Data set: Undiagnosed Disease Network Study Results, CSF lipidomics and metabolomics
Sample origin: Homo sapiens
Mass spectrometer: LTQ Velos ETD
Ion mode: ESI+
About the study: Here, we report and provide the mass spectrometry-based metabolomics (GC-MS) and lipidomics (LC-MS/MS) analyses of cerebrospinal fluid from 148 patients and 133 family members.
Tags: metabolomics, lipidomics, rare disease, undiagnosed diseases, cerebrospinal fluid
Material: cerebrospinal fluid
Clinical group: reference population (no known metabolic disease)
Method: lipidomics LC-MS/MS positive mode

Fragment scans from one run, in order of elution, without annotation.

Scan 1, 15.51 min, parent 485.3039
strong (>30%): 425.1798 353.1919 344.1930 330.1748 329.1735 239.1266 211.0957 195.0994 181.0842 164.9213

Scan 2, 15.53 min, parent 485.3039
strong (>30%): 485.2970
medium (5-30%): 476.7665 468.3535 467.3178 441.1636 427.1370 425.0277 397.2224
weak (<5%): 359.2506 355.1646

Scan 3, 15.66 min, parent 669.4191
strong (>30%): 611.3855
medium (5-30%): 651.4828 650.4070 633.4032 625.4799 613.1926 609.1596 441.2346 367.1246 311.2448

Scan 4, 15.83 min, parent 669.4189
strong (>30%): 655.5560 516.4489 463.6787 459.2117 396.8131 341.7191 312.1220 226.0144 208.0043 119.1025

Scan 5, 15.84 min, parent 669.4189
strong (>30%): 652.3418 651.3679 612.1155 611.0532 609.3047 593.3257 581.4187 571.4433
medium (5-30%): 607.2408 584.1140

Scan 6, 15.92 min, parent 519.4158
strong (>30%): 501.3363 461.3291 459.3018
medium (5-30%): 513.8992 510.3842 502.4067 483.4055 475.1520 434.9641 387.2364

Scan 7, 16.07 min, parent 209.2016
strong (>30%): 191.0319 182.2296 167.0571 149.0604
medium (5-30%): 192.2134 153.2023 152.1405 151.0506 139.0732 100.0743

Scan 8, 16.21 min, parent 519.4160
strong (>30%): 502.2728 501.3274 459.0994
medium (5-30%): 513.8542 475.3684 461.1695 460.1953 445.2321 405.1625 313.2201

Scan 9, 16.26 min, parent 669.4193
strong (>30%): 556.3073 555.3036 500.2434 499.2409
medium (5-30%): 637.3282 612.3687 611.3667 443.1678 361.4318 283.2632

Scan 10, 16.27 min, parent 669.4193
strong (>30%): 611.2835
medium (5-30%): 612.3299
weak (<5%): 653.5411 652.3896 651.3002 624.8972 609.2917 585.2341 555.3517 539.2473

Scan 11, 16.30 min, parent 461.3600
strong (>30%): 307.2041 303.1359 289.1270 155.1297 141.0947 99.1037
medium (5-30%): 321.3292 148.9902 113.0629
weak (<5%): 443.2800

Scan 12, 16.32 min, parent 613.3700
strong (>30%): 501.2477 500.2443
medium (5-30%): 557.3100 556.3075 499.2418 445.1844 444.1815
weak (<5%): 613.3750 443.1748

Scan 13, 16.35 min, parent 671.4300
strong (>30%): 612.4096
medium (5-30%): 654.5835 653.6711 627.1252 613.3890 611.4429 597.4578 559.4350 553.2742 541.3954

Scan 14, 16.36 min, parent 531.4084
strong (>30%): 345.2568 291.3065
medium (5-30%): 514.3480 513.4231 346.0288
weak (<5%): 512.4084 363.2229 347.0213 292.2674

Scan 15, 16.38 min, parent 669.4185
strong (>30%): 611.4847
medium (5-30%): 390.1232
weak (<5%): 633.4876 581.2720 533.8192 519.1686 465.3465 383.3251 335.2391 253.2400

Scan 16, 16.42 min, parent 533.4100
strong (>30%): 515.3879 514.3745 347.2118 346.2206 345.2278 275.1700 274.1975
medium (5-30%): 293.1650 292.2018 273.1533

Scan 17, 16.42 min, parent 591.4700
strong (>30%): 574.4982 573.4067 533.4247
medium (5-30%): 545.7010 535.2402 531.3812 515.2131 501.2581 489.4865 385.2853

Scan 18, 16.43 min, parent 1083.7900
strong (>30%): 1065.8137 1009.7681 998.6296 874.8495 843.3735 818.6194 553.2230 551.2037
medium (5-30%): 985.6001 744.2644

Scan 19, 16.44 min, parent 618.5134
strong (>30%): 531.3708
medium (5-30%): 600.4135
weak (<5%): 609.5598 601.3583 560.2491 559.3351 558.1430 498.3183 488.2345 450.1335

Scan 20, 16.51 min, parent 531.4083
strong (>30%): 513.3872 345.1877 291.1808 273.1961
medium (5-30%): 111.1261
weak (<5%): 345.8184 185.1831 167.1425 125.1359 123.0290

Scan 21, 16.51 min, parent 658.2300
strong (>30%): 239.0764 237.0799
medium (5-30%): 238.0806 163.0609
weak (<5%): 313.0963 312.0994 311.0984 281.0515 181.0723 165.0569

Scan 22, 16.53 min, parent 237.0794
strong (>30%): 219.1351 104.1423
medium (5-30%): 220.0855 218.1251 209.2015 191.1740 179.1378 177.1851 159.1939 152.1998

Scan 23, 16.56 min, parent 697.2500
strong (>30%): 679.3512 637.3019 553.3680 401.2113
medium (5-30%): 680.5306 638.5547 599.6075 598.5914 577.0980 567.2151

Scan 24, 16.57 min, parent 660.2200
strong (>30%): 239.0764 238.0805 237.0799
medium (5-30%): 313.0967 241.0726 240.0778 163.0607
weak (<5%): 314.0969 311.0996 165.0571

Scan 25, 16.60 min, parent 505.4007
strong (>30%): 497.4922 496.8788 488.2694 487.3085 445.2671
medium (5-30%): 489.1996 459.2752 447.0793 421.0450 417.0954

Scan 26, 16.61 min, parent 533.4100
strong (>30%): 515.4099 347.2305 346.2714 275.1871
medium (5-30%): 514.5215 345.2639 293.2101 292.2417 274.1801 273.1900

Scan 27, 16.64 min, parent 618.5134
strong (>30%): 601.4133 600.4926 599.4617 574.8256 559.2858 558.5833 534.0660 533.1592 531.4916
medium (5-30%): 561.2219

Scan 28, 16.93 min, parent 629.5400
strong (>30%): 343.3469 342.3370 341.3676
medium (5-30%): 612.5721 270.2173 269.1478
weak (<5%): 611.4227 377.3196 271.2521 203.2420

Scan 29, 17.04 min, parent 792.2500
strong (>30%): 743.1061 505.0901
medium (5-30%): 757.2247 741.7949 521.1071 504.1038 503.1528 447.0718 431.0948 429.0670

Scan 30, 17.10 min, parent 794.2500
strong (>30%): 745.0242
medium (5-30%): 759.3223 743.6083 735.5565 507.1669 506.1440 505.1168 447.1773 433.1142 431.1705

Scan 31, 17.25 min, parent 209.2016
strong (>30%): 191.0872 167.1519 152.1948 149.0124
medium (5-30%): 192.2456 181.1810 153.1596 151.0371 139.1351 135.1332

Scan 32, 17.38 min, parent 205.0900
strong (>30%): 187.1097 177.2012 163.1335 149.1706 145.0819
medium (5-30%): 163.9660 147.1690 123.1272 119.1077
weak (<5%): 176.1219

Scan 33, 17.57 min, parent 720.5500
strong (>30%): 184.0396
medium (5-30%): 703.1393 662.5610 660.4159 635.1816 186.0323 185.0496
weak (<5%): 702.0535 661.3761 596.4865

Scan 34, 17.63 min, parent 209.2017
strong (>30%): 191.1194 182.2154 167.1317 152.1811 149.0570
medium (5-30%): 163.1744 153.1837 151.1824 124.1434 100.1114

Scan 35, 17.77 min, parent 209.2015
strong (>30%): 191.0545 182.2362 167.1484 149.0239
medium (5-30%): 192.2317 153.1512 152.1942 151.0822 139.0979
weak (<5%): 135.1391

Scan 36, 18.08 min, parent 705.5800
strong (>30%): 184.0737
medium (5-30%): 186.0781 185.0773
weak (<5%): 125.0001

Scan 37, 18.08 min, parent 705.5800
strong (>30%): 184.0495
medium (5-30%): 687.6378 186.0390 185.0343
weak (<5%): 686.9415

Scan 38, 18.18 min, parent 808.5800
strong (>30%): 184.0287
medium (5-30%): 790.6707 726.6045 186.0421 185.0503
weak (<5%): 725.6273 667.5674 662.6417 552.3994 497.3896

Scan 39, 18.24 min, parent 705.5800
strong (>30%): 184.0737
medium (5-30%): 186.0779 185.0773
weak (<5%): 124.9999

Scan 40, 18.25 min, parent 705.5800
strong (>30%): 184.0466
medium (5-30%): 687.5768 186.0427 185.0360
weak (<5%): 686.5759 237.0396

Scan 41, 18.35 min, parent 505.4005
strong (>30%): 505.3959 496.8335 488.2880 487.3526
medium (5-30%): 497.5912 470.0859 447.2516 446.3790 445.3409 431.3849

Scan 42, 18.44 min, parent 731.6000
strong (>30%): 238.0808 237.0802 184.0739
medium (5-30%): 186.0781 185.0775
weak (<5%): 356.0720 312.0993 311.0985 163.0612 125.0002

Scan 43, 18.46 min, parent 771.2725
strong (>30%): 711.4309 184.0737 162.9560
medium (5-30%): 712.4402 550.4926 549.4902 185.0769
weak (<5%): 236.2397 223.0453 213.1958

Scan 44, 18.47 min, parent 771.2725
strong (>30%): 712.4309 711.4272
weak (<5%): 753.3526 608.7176 590.7076 588.4222 587.4410 184.0452

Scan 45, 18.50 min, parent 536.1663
strong (>30%): 415.0380 299.0624 281.0520 149.0453
medium (5-30%): 344.9774 341.0187 326.9666 223.0643 221.0850 147.0661

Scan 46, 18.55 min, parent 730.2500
strong (>30%): 681.1774
medium (5-30%): 237.0720 184.0571
weak (<5%): 712.6100 711.6984 385.0726 311.2278 185.1239

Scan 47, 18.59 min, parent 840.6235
strong (>30%): 782.5640 755.5292 655.5335
medium (5-30%): 808.7191 804.6225 781.4909 780.6388 526.2833 478.2646
weak (<5%): 822.4557

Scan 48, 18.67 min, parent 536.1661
strong (>30%): 415.0375 299.0622 281.0518 149.0452
medium (5-30%): 344.9768 341.0185 326.9664 223.0641 221.0848 147.0660

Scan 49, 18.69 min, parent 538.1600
strong (>30%): 417.0361 301.0599 299.0624 283.0494 282.0530 281.0520 149.0453
medium (5-30%): 346.9747 300.0624 147.0662

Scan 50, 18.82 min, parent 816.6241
strong (>30%): 799.6874 758.6512 675.7136 631.7301
medium (5-30%): 798.6426 781.7000 757.4595 674.9750 502.4604 478.3921

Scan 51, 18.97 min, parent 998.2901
strong (>30%): 359.0307 355.0706 341.0187 285.0105 281.0521
medium (5-30%): 429.0924 299.0639 266.9991 225.0427 149.0449

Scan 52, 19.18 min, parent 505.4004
strong (>30%): 497.5386 496.7938 488.2242 487.3615 447.2194 445.0957
medium (5-30%): 469.4002 445.9721 420.7635 407.3033

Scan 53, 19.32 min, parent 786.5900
strong (>30%): 184.0739
medium (5-30%): 186.0781 185.0773
weak (<5%): 125.0002

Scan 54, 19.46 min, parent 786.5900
strong (>30%): 184.0596
medium (5-30%): 743.4545 727.6371 186.0454 185.0363
weak (<5%): 769.6445 768.6218 744.5962 726.4614 367.2302

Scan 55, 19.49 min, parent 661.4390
strong (>30%): 661.4400 605.3778 549.3149
medium (5-30%): 493.2520
weak (<5%): 437.1899

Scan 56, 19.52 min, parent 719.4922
strong (>30%): 184.0664
medium (5-30%): 185.0270
weak (<5%): 702.5471 701.5439 700.6691 661.4654 660.5880 659.4307 631.3135 186.0105

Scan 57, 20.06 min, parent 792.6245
strong (>30%): 184.0738 104.1071
medium (5-30%): 774.5873 478.3291 262.2542
weak (<5%): 612.6042 529.1142 344.7097 311.7120 125.0002

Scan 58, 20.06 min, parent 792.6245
strong (>30%): 774.5809 734.5997 651.5710
medium (5-30%): 733.4819 664.1067 630.6793 612.6080 478.4323 262.2685 184.0547

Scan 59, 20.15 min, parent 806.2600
strong (>30%): 237.0800
medium (5-30%): 311.0988 239.0764 238.0806
weak (<5%): 313.0961 312.0995 225.0457 223.0649 207.0698 163.0610

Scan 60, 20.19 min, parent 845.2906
strong (>30%): 785.6732 784.6014 774.5848 760.5881 588.3344 505.3898 504.3892 478.3478
medium (5-30%): 815.4478 787.6392

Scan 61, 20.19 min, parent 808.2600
strong (>30%): 239.0767 238.0806 237.0801
medium (5-30%): 313.0973 264.2687 241.0729 240.0779 184.0740
weak (<5%): 311.0999 265.2720

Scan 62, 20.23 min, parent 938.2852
strong (>30%): 359.0291 355.0708 341.0185 285.0105 281.0520 237.0800
medium (5-30%): 299.0614 266.9995 225.0430 223.0639

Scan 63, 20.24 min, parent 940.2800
strong (>30%): 891.2745 429.0836
medium (5-30%): 905.3119 890.3628 858.7357 782.6071 431.0723 430.1153 357.0779 355.0872

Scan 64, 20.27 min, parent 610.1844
strong (>30%): 355.0710 221.0851
medium (5-30%): 415.0383 400.9860 299.0627 285.0108 281.0523 266.9999 239.0959 149.0454

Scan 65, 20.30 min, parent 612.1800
strong (>30%): 357.0685 356.0715 355.0706 221.0848
medium (5-30%): 402.9836 287.0074 285.0103 283.0488 281.0517 149.0452

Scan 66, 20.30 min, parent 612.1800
strong (>30%): 357.0719 356.0852 355.1129
medium (5-30%): 595.1031 579.1357 373.1045
weak (<5%): 371.1172 283.0604 281.1593 221.1064

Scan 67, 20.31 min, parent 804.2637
strong (>30%): 755.2168
medium (5-30%): 754.6079 237.0308
weak (<5%): 533.0791 459.0889 445.1147 371.0599 355.1284 311.0681 207.1034

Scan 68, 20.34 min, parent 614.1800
strong (>30%): 359.0664 358.0689 357.0685 287.0072 223.0814 221.0848
medium (5-30%): 404.9821 356.0721 283.0490 149.0452

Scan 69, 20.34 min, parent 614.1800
strong (>30%): 359.0433 358.0551 357.0756
medium (5-30%): 597.1810 581.0619 356.0706 355.0638 283.0332
weak (<5%): 375.1046 373.1066

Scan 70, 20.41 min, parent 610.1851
strong (>30%): 355.0709 221.0850
medium (5-30%): 415.0382 400.9857 299.0624 285.0107 281.0521 266.9998 239.0958 149.0453

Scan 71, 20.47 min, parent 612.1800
strong (>30%): 357.0687 356.0716 355.0706 221.0851
medium (5-30%): 402.9835 287.0078 285.0108 281.0518 223.0816 149.0452

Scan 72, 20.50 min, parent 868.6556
strong (>30%): 808.5929 724.4960 698.4448 600.5070 526.3281 506.3488 504.3498 357.2146 146.9818
medium (5-30%): 215.8245

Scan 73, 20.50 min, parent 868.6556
strong (>30%): 868.6672 810.7056 808.6697
medium (5-30%): 809.6335 783.6582 526.3657 504.4474
weak (<5%): 851.7201 832.7895 586.3302

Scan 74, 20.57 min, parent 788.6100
strong (>30%): 185.0155 184.0189
medium (5-30%): 186.0671
weak (<5%): 771.7935 770.9817 729.5065 523.4448 404.2806 368.2489 367.1534

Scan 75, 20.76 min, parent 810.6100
strong (>30%): 751.6021 750.6471 630.6758 184.0957
medium (5-30%): 792.7877 749.7812 648.6897 627.6109 626.6804
weak (<5%): 632.6823

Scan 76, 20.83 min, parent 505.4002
strong (>30%): 497.3851 496.7654 488.3195 487.4179 447.2610 445.2304
medium (5-30%): 469.1703 463.3253 449.4641 446.4053

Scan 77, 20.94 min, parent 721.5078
strong (>30%): 703.5217 663.4327 661.6569
medium (5-30%): 704.2958 507.4648 489.3596 397.3715 387.1909 283.1491 184.1960

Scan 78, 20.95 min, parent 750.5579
strong (>30%): 184.0738
medium (5-30%): 186.0779 185.0774
weak (<5%): 626.5054 607.3898 551.3289 146.9820 125.0001

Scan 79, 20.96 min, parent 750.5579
strong (>30%): 184.0798
medium (5-30%): 663.4970 626.5778 625.5778 185.0769
weak (<5%): 732.7395 664.8618 609.6191 392.2723 186.0135

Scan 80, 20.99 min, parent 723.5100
strong (>30%): 664.4481 663.4236
medium (5-30%): 706.5304 705.3719 599.4827
weak (<5%): 679.6276 665.6200 608.3232 577.3708 183.9737

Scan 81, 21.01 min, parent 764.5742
strong (>30%): 102.1277
medium (5-30%): 184.0739
weak (<5%): 746.4191 495.2414 387.2919 185.0777

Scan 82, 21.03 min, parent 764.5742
strong (>30%): 747.4947 746.6077 663.4919 584.6550 406.3643 404.3449 378.2500 184.0310
medium (5-30%): 728.7520 583.5638

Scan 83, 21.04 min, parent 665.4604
strong (>30%): 610.4004 554.3383 553.3357 498.2765 497.2735 496.2702
medium (5-30%): 609.3976 552.3352 442.2131 441.2108

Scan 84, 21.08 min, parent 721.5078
strong (>30%): 704.3114 663.5984 579.3670 401.3574 185.1288 184.0653
medium (5-30%): 662.7023 661.3808 469.3029 417.0145

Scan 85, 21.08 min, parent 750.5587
strong (>30%): 184.0738
medium (5-30%): 186.0782 185.0773
weak (<5%): 621.7771 570.8337 551.3220 536.0676 495.2382 179.0812 125.0005

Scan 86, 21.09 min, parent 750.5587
strong (>30%): 750.5597 184.0530
medium (5-30%): 733.4818 663.4241 626.4996 625.5601 609.5992 390.3989 185.0766
weak (<5%): 732.6662

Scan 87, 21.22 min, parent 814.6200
strong (>30%): 184.0811
medium (5-30%): 755.6268 186.0366 185.0237
weak (<5%): 797.6591 796.6578 771.4941 754.5255 525.4003

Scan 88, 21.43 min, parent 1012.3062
strong (>30%): 359.0294 355.0706 341.0185 285.0105 281.0517 237.0799
medium (5-30%): 299.0621 266.9997 225.0437 149.0451

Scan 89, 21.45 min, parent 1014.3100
strong (>30%): 965.0903
medium (5-30%): 979.2337 505.0820 504.0591 503.0765 431.0433 430.0892 429.0774 355.0401 281.0651

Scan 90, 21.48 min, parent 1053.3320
strong (>30%): 1036.1671 980.5814 969.7441 908.1804 904.6612 832.5826 784.2061
medium (5-30%): 996.0134 876.7575 844.5302

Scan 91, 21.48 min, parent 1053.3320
strong (>30%): 1035.7856 1031.8003 997.6110 995.5424 994.5825 993.6450 968.5350 967.3318 903.4634 741.5172

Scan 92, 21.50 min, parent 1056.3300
strong (>30%): 1039.0927 1018.5291 1005.8989 998.5618 982.4936 971.5202 955.6738 942.1380 884.6336 800.6324

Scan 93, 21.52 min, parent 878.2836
strong (>30%): 829.2528
medium (5-30%): 828.5222 237.0700
weak (<5%): 607.1093 533.1355 459.0853 371.0970 355.1174 311.0867

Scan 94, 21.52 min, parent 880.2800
strong (>30%): 237.0800
medium (5-30%): 311.0989 239.0764 238.0807
weak (<5%): 313.0956 312.0996 281.0514 223.0645 207.0691 163.0610

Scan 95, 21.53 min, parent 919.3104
strong (>30%): 901.5720 900.8428 860.8075 859.6342 858.7112 834.6698 833.6937 818.6993 769.7494 492.4778

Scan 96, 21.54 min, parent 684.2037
strong (>30%): 359.0301 355.0717 341.0193 225.0439 221.0854 149.0456
medium (5-30%): 429.0907 342.0198 285.0110 281.0526

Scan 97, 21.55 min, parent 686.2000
strong (>30%): 431.0878 361.0271 359.0294 357.0685 355.0707 343.0163 342.0191 341.0185 221.0849 149.0452

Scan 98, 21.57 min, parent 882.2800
strong (>30%): 239.0766 238.0806 237.0801
medium (5-30%): 240.0778
weak (<5%): 313.0964 311.0995 241.0728 225.0608 223.0652 163.0609

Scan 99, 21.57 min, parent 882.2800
strong (>30%): 833.2396
medium (5-30%): 832.5822 239.0466 237.0563
weak (<5%): 833.8522 831.6151 611.2026 609.2906 240.0201 238.0397

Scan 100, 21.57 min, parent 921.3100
strong (>30%): 903.8589 902.8544 861.6909 860.6989 838.6537 836.7755 492.4239
medium (5-30%): 862.7602 835.3749 621.5334

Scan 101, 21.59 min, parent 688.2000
strong (>30%): 361.0273 357.0691 345.0136 344.0168 343.0166 342.0194 341.0192 223.0813 221.0851 149.0453

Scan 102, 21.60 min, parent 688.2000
strong (>30%): 433.1113 432.1216 431.1236
medium (5-30%): 430.1559 429.1256 359.1030 358.0634 357.0969 356.1246 343.0629

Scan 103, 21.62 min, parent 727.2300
strong (>30%): 710.5192 709.5830 683.5605
medium (5-30%): 716.5045 708.6255 684.5736 669.3607 667.5083 602.5458 545.6479

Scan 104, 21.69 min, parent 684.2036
strong (>30%): 429.0898 359.0295 355.0707 341.0186 221.0849
medium (5-30%): 400.9855 285.0107 281.0519 225.0435 149.0452

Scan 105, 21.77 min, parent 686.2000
strong (>30%): 431.0867 361.0276 359.0294 357.0682 355.0707 343.0165 342.0194 341.0184 221.0850 149.0452

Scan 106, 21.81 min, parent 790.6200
strong (>30%): 184.0595
medium (5-30%): 186.0059 185.0067
weak (<5%): 747.4553

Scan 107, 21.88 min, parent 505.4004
strong (>30%): 496.9997 488.3758 487.4233 447.3300
medium (5-30%): 477.3386 475.7537 470.2276 446.3611 445.3436 379.3092

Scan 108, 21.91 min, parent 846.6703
strong (>30%): 788.6996
medium (5-30%): 829.7047 828.7972 817.1860 811.8327 810.8148 787.6283 506.3877 504.3190 283.2991

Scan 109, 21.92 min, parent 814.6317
strong (>30%): 184.0238
medium (5-30%): 755.6173 754.6188
weak (<5%): 796.6876 753.6398 630.6897 550.4766 504.3937 184.8234

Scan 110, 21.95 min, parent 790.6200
strong (>30%): 184.0605
medium (5-30%): 186.0321 185.0306
weak (<5%): 525.4495

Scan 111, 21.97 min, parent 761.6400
strong (>30%): 184.0629
medium (5-30%): 761.6406 743.7175 742.7292 185.0510
weak (<5%): 186.0694

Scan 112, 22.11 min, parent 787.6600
strong (>30%): 184.0834
medium (5-30%): 769.6760 186.0441 185.0257
weak (<5%): 770.7325

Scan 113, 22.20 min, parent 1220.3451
strong (>30%): 1203.1332 1186.1737 429.1151 355.1151
medium (5-30%): 1161.4199 1136.7229 1128.4197 1089.1318 995.5715 504.2120

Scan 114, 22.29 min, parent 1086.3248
strong (>30%): 1052.1801 1038.3094 1027.9418 1002.6293 987.7769 937.7162 926.5500 861.4957 428.9246
medium (5-30%): 847.8773

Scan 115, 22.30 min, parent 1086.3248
strong (>30%): 1067.8816 1037.2234 1028.9308 882.2998 696.4444 503.2570 355.0412
medium (5-30%): 996.7302 914.7191 698.5631

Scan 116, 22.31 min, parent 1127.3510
strong (>30%): 1110.2205 1086.7949 1067.9144 1060.8823 1050.9307 1043.6378 1040.0400 869.8064 808.8489 675.7819

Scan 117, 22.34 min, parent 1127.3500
strong (>30%): 1109.8358 1108.7706 1068.6910 1042.7910 1013.6068 983.4724 965.1052 761.7707 677.6744 509.1612

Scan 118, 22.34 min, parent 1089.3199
strong (>30%): 1071.2742 1040.3027 1039.6224 1029.9584 993.3826 986.6152 985.9437 899.6619 506.3376 430.0463
